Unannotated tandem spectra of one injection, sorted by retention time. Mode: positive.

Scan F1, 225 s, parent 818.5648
m/z (Th) | rel_int
818.5646 | 10000
460.2569 | 6904
323.2255 | 1606
397.2611 | 610
755.5659 | 435
341.2354 | 332
478.2670 | 294
681.5342 | 225

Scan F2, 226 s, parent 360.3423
m/z (Th) | rel_int
342.3088 | 10000
268.2714 | 2612
57.0726 | 540
286.2817 | 535
71.0876 | 434
267.2680 | 389
95.0863 | 375
85.1022 | 344

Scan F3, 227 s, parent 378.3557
m/z (Th) | rel_int
343.3120 | 10000
361.3231 | 5864
269.2762 | 1619
268.2725 | 714
341.3054 | 602
267.2680 | 518
342.3071 | 481
287.2843 | 419

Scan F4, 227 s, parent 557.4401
m/z (Th) | rel_int
378.2893 | 10000
557.4452 | 8311
323.2288 | 2852
415.2742 | 1600
245.1616 | 910
223.0472 | 540
378.7969 | 435
131.0028 | 373

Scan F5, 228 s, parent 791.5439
m/z (Th) | rel_int
791.5471 | 10000
755.5698 | 3611
681.5325 | 2781
323.2257 | 2264
663.5219 | 1957
415.2739 | 1349
397.2632 | 1130
433.2404 | 924
341.2401 | 412
489.3062 | 288
184.0739 | 144
788.9797 | 109

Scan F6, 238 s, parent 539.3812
m/z (Th) | rel_int
479.2660 | 10000
405.2293 | 2208
59.0626 | 691
423.2438 | 611
213.0026 | 578
104.1078 | 522
381.2948 | 386
405.3067 | 365
195.0349 | 346
418.9706 | 304

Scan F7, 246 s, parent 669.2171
m/z (Th) | rel_int
669.2173 | 10000
59.0618 | 2296
607.2939 | 462
553.2197 | 441
195.0340 | 393
667.0877 | 363
616.1820 | 349
609.1874 | 231
440.9876 | 197
279.0886 | 157

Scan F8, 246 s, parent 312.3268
m/z (Th) | rel_int
312.3264 | 10000
295.1960 | 1326
118.0867 | 1112
221.1146 | 394
175.1062 | 140
57.0751 | 133
144.1416 | 127
60.0845 | 109
239.1740 | 109
60.0783 | 82

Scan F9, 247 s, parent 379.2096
m/z (Th) | rel_int
214.9534 | 10000
149.0247 | 7847
198.9652 | 3218
256.9607 | 1949
217.0218 | 1792
123.0800 | 1350
344.3145 | 1129
258.9759 | 979
258.9629 | 944
57.0767 | 689
55.0538 | 677
318.9732 | 543
172.9484 | 400
59.0650 | 351

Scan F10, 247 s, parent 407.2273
m/z (Th) | rel_int
182.9800 | 10000
149.0241 | 8780
164.9669 | 7697
195.0355 | 5024
108.9763 | 4067
59.0659 | 3685
208.0334 | 3459
136.9793 | 3039
295.1046 | 2059
71.0871 | 1011
237.0821 | 923
224.0707 | 897
145.1023 | 722
71.0930 | 505

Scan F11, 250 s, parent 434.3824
m/z (Th) | rel_int
417.3467 | 10000
325.3055 | 5640
399.3445 | 4236
434.3802 | 3560
311.2971 | 2260
325.3223 | 1732
374.2693 | 1652
341.3205 | 1183
399.3221 | 853
311.2835 | 753
76.0431 | 372

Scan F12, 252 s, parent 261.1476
m/z (Th) | rel_int
98.9753 | 10000
160.0065 | 3474
99.9763 | 3467
158.9979 | 3079
244.1233 | 2385
242.9626 | 1903
219.0593 | 1807
98.0025 | 906
59.0637 | 704
141.0054 | 363

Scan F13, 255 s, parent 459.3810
m/z (Th) | rel_int
59.0627 | 10000
459.3800 | 5576
325.2325 | 1108
399.2569 | 1083
403.2104 | 653
398.9792 | 650
147.1053 | 526
399.0172 | 433
101.1143 | 327

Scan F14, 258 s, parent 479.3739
m/z (Th) | rel_int
479.3668 | 10000
419.3555 | 5073
153.0530 | 3064
461.3621 | 2966
335.2600 | 2629
195.0985 | 1929
165.0917 | 1196
417.3771 | 1128
223.1375 | 990
461.3824 | 949
307.2190 | 871
356.0624 | 625
195.0367 | 617
293.2155 | 567
125.0583 | 556
279.1839 | 554
251.1644 | 525
219.1415 | 490
191.1098 | 458
223.0605 | 330
89.0632 | 313
355.0756 | 312

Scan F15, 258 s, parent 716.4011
m/z (Th) | rel_int
699.3673 | 10000
716.4117 | 8442
565.2972 | 4231
431.2206 | 2058
119.0852 | 1493
563.2987 | 1344
285.1707 | 1274
573.4134 | 904
417.2321 | 771

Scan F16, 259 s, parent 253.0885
m/z (Th) | rel_int
195.0356 | 10000
116.9682 | 7002
59.0630 | 3862
253.0887 | 1113
134.9791 | 616

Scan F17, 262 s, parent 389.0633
m/z (Th) | rel_int
195.0359 | 10000
116.9680 | 2764
371.0542 | 1775
389.0610 | 490
134.9784 | 370

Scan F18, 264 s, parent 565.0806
m/z (Th) | rel_int
371.0538 | 10000
195.0359 | 3137
329.0062 | 1832
565.0800 | 886
116.9679 | 386
268.9455 | 354
431.3445 | 314

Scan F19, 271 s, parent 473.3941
m/z (Th) | rel_int
59.0627 | 10000
473.3909 | 9297
195.0337 | 4585
279.0923 | 3354
237.0818 | 1818
390.9870 | 1288
412.9488 | 938
471.8682 | 590
232.9743 | 580
455.3920 | 550
189.1047 | 373

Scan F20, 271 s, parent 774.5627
m/z (Th) | rel_int
774.5561 | 10000
756.5498 | 8818
184.0732 | 2820
437.3240 | 550

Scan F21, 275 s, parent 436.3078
m/z (Th) | rel_int
436.3080 | 10000
376.2862 | 6157
394.2954 | 1021
374.2727 | 704
366.2652 | 333
418.3410 | 264
419.3164 | 225
153.0542 | 201

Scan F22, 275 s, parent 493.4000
m/z (Th) | rel_int
59.0627 | 10000
493.3933 | 9177
223.0541 | 5348
287.0168 | 3950
476.2935 | 3816
440.2772 | 3671
420.2333 | 3312
241.0587 | 2716
195.0384 | 2605
143.0851 | 1116
420.2495 | 956
364.1765 | 890
134.9726 | 813
131.0888 | 801
57.0717 | 352

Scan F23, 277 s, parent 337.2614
m/z (Th) | rel_int
279.0967 | 10000
59.0636 | 3721
201.0428 | 933
281.2041 | 368

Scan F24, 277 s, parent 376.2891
m/z (Th) | rel_int
341.3034 | 10000
376.2891 | 9258
359.3164 | 4343
267.2685 | 2678
374.2747 | 1421
256.9610 | 1383
315.9981 | 1151
359.2845 | 435
313.2521 | 429
285.2744 | 410
214.9526 | 356
109.1048 | 324

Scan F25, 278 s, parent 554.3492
m/z (Th) | rel_int
217.0175 | 10000
554.3474 | 1968
371.0996 | 667
360.3242 | 551
355.0696 | 339

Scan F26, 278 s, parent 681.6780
m/z (Th) | rel_int
344.3492 | 10000
681.6835 | 2292

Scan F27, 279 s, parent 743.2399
m/z (Th) | rel_int
743.2405 | 10000
59.0637 | 1875
344.3486 | 1199
621.0424 | 725
344.3826 | 360
412.4947 | 197

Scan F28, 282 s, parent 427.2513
m/z (Th) | rel_int
427.2511 | 10000
179.0009 | 2137
164.9855 | 1105
247.0637 | 1024
194.9962 | 615
180.9803 | 431
261.0788 | 300
263.0596 | 203
329.1423 | 200
265.0736 | 94
210.9896 | 74
279.0887 | 71
197.0108 | 66
196.9754 | 65

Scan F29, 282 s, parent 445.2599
m/z (Th) | rel_int
427.2498 | 10000
179.0006 | 2163
164.9867 | 2062
247.0594 | 1421
59.0629 | 1147
341.0149 | 580
165.0929 | 404
261.0753 | 381
195.0321 | 329

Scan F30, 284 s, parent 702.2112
m/z (Th) | rel_int
702.2106 | 10000
355.0711 | 6572
371.1013 | 5332
445.1189 | 4058
429.0883 | 3752
341.0209 | 2781
281.0505 | 2483
223.0608 | 1676
667.1743 | 1493
643.2850 | 1268
297.0842 | 1072
685.1843 | 635
266.9919 | 587
299.0623 | 487
73.0489 | 419
149.0419 | 332
315.1007 | 310
642.3260 | 295
285.0076 | 295
184.0756 | 277
519.1458 | 266
315.0820 | 259

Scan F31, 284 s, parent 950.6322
m/z (Th) | rel_int
950.6332 | 10000
259.1693 | 2194
709.3561 | 1158
765.4185 | 986
859.5344 | 760
821.4771 | 743
803.4766 | 651
915.5939 | 540
691.3450 | 529
747.3977 | 519
543.2901 | 305
621.3074 | 266
599.3563 | 248
841.5241 | 242
821.5059 | 207
897.5720 | 197
877.5363 | 188
638.3345 | 179
637.4081 | 160
897.6050 | 150
527.3042 | 150
583.3599 | 146

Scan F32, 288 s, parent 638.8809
m/z (Th) | rel_int
621.3093 | 10000
622.3146 | 7739
509.1854 | 6035
565.2484 | 4053
510.1894 | 2048
453.1234 | 1937
566.2519 | 1731
335.1784 | 1349
223.0526 | 1246
279.1156 | 1230
271.2066 | 828
454.1273 | 457
397.0609 | 407
215.1435 | 340
336.1817 | 320

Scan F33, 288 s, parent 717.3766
m/z (Th) | rel_int
717.3713 | 10000
97.0756 | 4824
644.2959 | 4382
184.0716 | 1987
699.5524 | 1565
621.3207 | 1305
643.2598 | 590
643.2942 | 590
644.2535 | 443
644.3359 | 443
119.0818 | 190

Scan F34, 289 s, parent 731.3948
m/z (Th) | rel_int
731.3923 | 10000
111.0928 | 6265
713.4943 | 766
184.0731 | 568
643.2813 | 492
646.3007 | 197

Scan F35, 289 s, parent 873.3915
m/z (Th) | rel_int
679.3656 | 10000
253.0910 | 9863
195.0364 | 3640
873.3956 | 1135
59.0636 | 836
815.3436 | 643
643.2908 | 448

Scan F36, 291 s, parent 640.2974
m/z (Th) | rel_int
623.3155 | 10000
511.1913 | 2441
567.2532 | 2234
510.1880 | 1383
622.3128 | 709
566.2501 | 656
455.1284 | 583
454.1249 | 418
336.1806 | 343

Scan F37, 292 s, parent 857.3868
m/z (Th) | rel_int
237.0819 | 10000
857.3811 | 5083
195.0350 | 2705

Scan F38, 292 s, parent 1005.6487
m/z (Th) | rel_int
1005.6359 | 10000
820.4170 | 1860
652.2399 | 1718
764.3616 | 1235
634.2239 | 743
708.2969 | 645
876.4739 | 505
486.1809 | 480
820.4600 | 469
654.3630 | 436
619.2745 | 424
690.2805 | 373
385.3364 | 298
746.3633 | 285
802.4132 | 268
802.3784 | 215
652.2023 | 193
634.2488 | 184
932.5606 | 174
708.3199 | 151
690.2570 | 149
384.3143 | 149

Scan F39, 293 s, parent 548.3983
m/z (Th) | rel_int
376.3933 | 10000
394.4041 | 5242
530.3953 | 2820
474.3626 | 1779
530.4103 | 1484
531.4160 | 628
546.6412 | 594
531.2755 | 376

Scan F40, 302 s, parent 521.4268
m/z (Th) | rel_int
521.4307 | 10000
59.0628 | 3074
417.1602 | 2688
361.0987 | 499
195.0375 | 271
305.0271 | 240
147.0218 | 220
229.0041 | 184
165.0313 | 153
225.0638 | 122
519.7750 | 114
271.2037 | 113
504.4088 | 98
461.2460 | 94

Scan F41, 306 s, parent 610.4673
m/z (Th) | rel_int
431.3900 | 10000
610.4586 | 5127
165.0914 | 3264
355.0699 | 2415
533.3254 | 950
428.3769 | 754
281.0547 | 443

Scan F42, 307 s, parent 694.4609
m/z (Th) | rel_int
579.5333 | 10000
458.4177 | 3093
677.4384 | 2947
694.4526 | 1252
621.3109 | 826
119.0863 | 471

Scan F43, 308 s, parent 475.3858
m/z (Th) | rel_int
475.3878 | 10000
363.1706 | 3794
59.0620 | 2240
307.1092 | 1807
295.1806 | 1099
419.2277 | 1092
419.2529 | 873
457.4016 | 684
457.3427 | 456
223.0637 | 159

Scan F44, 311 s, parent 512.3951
m/z (Th) | rel_int
435.3465 | 10000
495.3683 | 6251
407.3546 | 4838
327.2031 | 4270
417.3415 | 2701
449.3636 | 2627
409.3270 | 2174
421.3638 | 2035
391.3584 | 1635
375.3377 | 1601
141.0527 | 1472
125.0611 | 1386
494.4237 | 1102
389.3417 | 978
285.0292 | 837
177.1110 | 660
175.1467 | 656
375.3158 | 641
163.1100 | 633
399.3400 | 495
417.3669 | 338

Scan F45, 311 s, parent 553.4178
m/z (Th) | rel_int
553.4149 | 10000
59.0629 | 6494
480.2668 | 3215
536.3375 | 2812
279.2379 | 2030
493.0267 | 1349
282.0550 | 1020
372.1087 | 878
433.0128 | 632
495.3782 | 338
357.2537 | 287
195.0336 | 212

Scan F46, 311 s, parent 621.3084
m/z (Th) | rel_int
621.3066 | 10000
509.1834 | 2512
565.2487 | 1619
453.1183 | 714
279.1130 | 607
223.0505 | 527
335.1764 | 411
271.2051 | 296
427.0117 | 159
215.1455 | 148
397.0564 | 144
433.1594 | 133
526.2070 | 107
561.3472 | 94
543.3365 | 76

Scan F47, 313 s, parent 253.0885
m/z (Th) | rel_int
195.0364 | 10000
116.9685 | 6675
59.0630 | 3687
253.0891 | 1312
134.9782 | 560

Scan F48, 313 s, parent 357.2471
m/z (Th) | rel_int
357.2503 | 10000
348.2462 | 4697
162.9460 | 2925
236.2412 | 1036
340.3543 | 850
118.9201 | 723
283.2775 | 646
284.2664 | 629
59.0649 | 531
284.2831 | 518
264.2694 | 499
180.9536 | 465
222.0200 | 457
136.9284 | 449
135.9273 | 403
297.0240 | 397
163.1005 | 392
161.1005 | 390
283.2596 | 388
225.1195 | 345
180.9609 | 310
348.2688 | 287

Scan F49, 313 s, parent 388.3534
m/z (Th) | rel_int
388.3554 | 10000
129.0540 | 2554
358.2536 | 1899
371.3137 | 1827
371.2230 | 1163
101.0662 | 607
357.7477 | 489
353.3091 | 486
241.1732 | 469
116.9656 | 420
147.0685 | 418
259.1949 | 416
349.2500 | 322
242.1140 | 268
57.0717 | 260
195.0468 | 241
195.0359 | 181
371.2353 | 166
89.0613 | 163
296.3457 | 148
84.9042 | 79

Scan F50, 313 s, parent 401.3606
m/z (Th) | rel_int
383.3587 | 10000
343.2976 | 7412
341.0916 | 7388
240.2337 | 6201
59.0622 | 4061
289.0623 | 3400
383.3218 | 2938
343.0741 | 2777
340.9769 | 2770
289.0801 | 2551
149.0187 | 2442
264.2671 | 1626
59.0764 | 768
57.0733 | 378

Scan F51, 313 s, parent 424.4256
m/z (Th) | rel_int
59.0629 | 10000
424.4245 | 7197
239.1476 | 1661
407.3299 | 1494
149.0217 | 795

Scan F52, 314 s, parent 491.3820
m/z (Th) | rel_int
491.3766 | 10000
59.0628 | 5928
456.3644 | 5059
117.0381 | 462
474.3993 | 310

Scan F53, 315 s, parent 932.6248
m/z (Th) | rel_int
259.1689 | 10000
915.5964 | 9478
932.6201 | 8140
897.5953 | 3975
859.5240 | 3843
841.5148 | 2351
803.4678 | 1423
785.4750 | 752
637.4000 | 726
872.5430 | 540
616.1819 | 454
203.1041 | 410

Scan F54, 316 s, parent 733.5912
m/z (Th) | rel_int
675.5425 | 10000
733.5825 | 6694
184.0730 | 5269

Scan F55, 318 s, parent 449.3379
m/z (Th) | rel_int
59.0633 | 10000
449.3399 | 9561
255.1061 | 1012
116.9701 | 767
388.9678 | 450
196.0491 | 426
195.0394 | 425
239.8932 | 353

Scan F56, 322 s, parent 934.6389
m/z (Th) | rel_int
934.6375 | 10000
749.4240 | 2644
693.3635 | 1633
527.2997 | 1390
637.2980 | 1229
731.4132 | 1124
581.2349 | 815
805.4879 | 808
471.2376 | 796
675.3506 | 668
415.1747 | 644
619.2885 | 409
563.2277 | 364
639.4225 | 304
861.5479 | 300
583.3631 | 296
787.4730 | 256
843.5406 | 185
899.6029 | 119
917.6080 | 84

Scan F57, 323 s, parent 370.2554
m/z (Th) | rel_int
370.2579 | 10000
162.9468 | 2847
361.2510 | 2401
262.2517 | 1740
222.0194 | 674
118.9211 | 400
180.9579 | 351
240.0300 | 287
104.1059 | 268
136.9319 | 242
86.0979 | 201
252.1505 | 184
294.2197 | 172
184.0739 | 157
239.1410 | 131
355.2522 | 131
94.0665 | 109
79.0540 | 103
81.0698 | 90
353.2546 | 87

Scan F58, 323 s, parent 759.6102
m/z (Th) | rel_int
701.5566 | 10000
184.0732 | 3296

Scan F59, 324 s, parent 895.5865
m/z (Th) | rel_int
701.5526 | 10000
184.0727 | 1539
895.5853 | 1415

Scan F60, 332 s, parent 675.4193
m/z (Th) | rel_int
675.4200 | 10000
184.0729 | 6601

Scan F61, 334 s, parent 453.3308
m/z (Th) | rel_int
453.3331 | 10000
187.0368 | 2043
435.3808 | 1359
259.0647 | 1161
379.2860 | 480
217.0190 | 417
417.3657 | 249
59.0643 | 145
420.3498 | 125
195.0370 | 119
400.2992 | 97
417.3965 | 87
209.1107 | 70
314.9805 | 65

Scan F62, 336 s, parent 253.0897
m/z (Th) | rel_int
195.0364 | 10000
116.9684 | 6357
59.0630 | 4062
253.0895 | 1167
134.9782 | 621

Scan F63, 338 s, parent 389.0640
m/z (Th) | rel_int
195.0363 | 10000
116.9678 | 2771
371.0553 | 1888
134.9778 | 368
152.9895 | 308

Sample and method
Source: Homo sapiens
Study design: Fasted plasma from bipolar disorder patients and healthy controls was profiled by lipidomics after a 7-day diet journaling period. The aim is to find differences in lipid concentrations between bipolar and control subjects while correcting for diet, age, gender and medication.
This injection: material: fasted plasma; method: positive mode QTOF; clinical group: healthy control
Data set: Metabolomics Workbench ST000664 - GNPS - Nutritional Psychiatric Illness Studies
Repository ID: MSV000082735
